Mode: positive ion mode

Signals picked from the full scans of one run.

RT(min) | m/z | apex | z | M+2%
5.90 | 139.038 | 7.3e1 | - | -
5.90 | 237.957 | 5.5e1 | - | -
5.90 | 233.982 | 2.8e1 | - | -
5.91 | 831.237 | 6.2e1 | - | -
5.92 | 527.153 | 3.9e1 | - | -
5.94 | 689.206 | 5.6e1 | 1 | -
5.94 | 659.205 | 2.4e1 | - | -
5.94 | 186.959 | 2.9e1 | - | -
5.94 | 341.138 | 2.4e1 | - | -
5.95 | 130.968 | 5.4e1 | - | -
5.96 | 717.201 | 1.9e1 | - | -
5.97 | 801.234 | 3.0e1 | - | -
5.97 | 1288.367 | 2.0e1 | - | -
5.99 | 141.960 | 4.1e1 | - | -
6.00 | 211.133 | 5.9e1 | - | -
6.00 | 799.283 | 2.5e1 | - | -
6.01 | 111.981 | 2.0e1 | - | -
6.05 | 469.112 | 8.2e1 | - | -
6.05 | 353.091 | 4.3e1 | - | -
6.05 | 721.179 | 2.3e1 | - | -
6.05 | 115.964 | 2.0e1 | - | -
6.09 | 827.266 | 5.6e1 | 1 | -
6.09 | 527.150 | 4.3e1 | 1 | -
6.10 | 111.984 | 2.0e1 | - | -
6.11 | 671.193 | 6.3e1 | - | -
6.12 | 711.183 | 4.4e1 | - | -
6.13 | 629.132 | 6.8e1 | - | -
6.13 | 207.064 | 2.1e1 | - | -
6.16 | 186.958 | 3.6e1 | - | -
6.16 | 711.201 | 2.5e1 | - | -
6.16 | 715.190 | 2.1e1 | - | -
6.17 | 128.951 | 5.1e1 | - | -
6.22 | 478.148 | 3.7e1 | - | -
6.23 | 447.221 | 4.8e1 | - | -
6.23 | 442.259 | 2.3e1 | - | -
6.24 | 659.205 | 4.2e1 | 1 | -
6.24 | 111.982 | 1.9e1 | - | -
6.25 | 115.075 | 3.5e1 | - | -
6.26 | 141.958 | 2.9e1 | - | -
6.27 | 141.962 | 3.5e1 | - | -
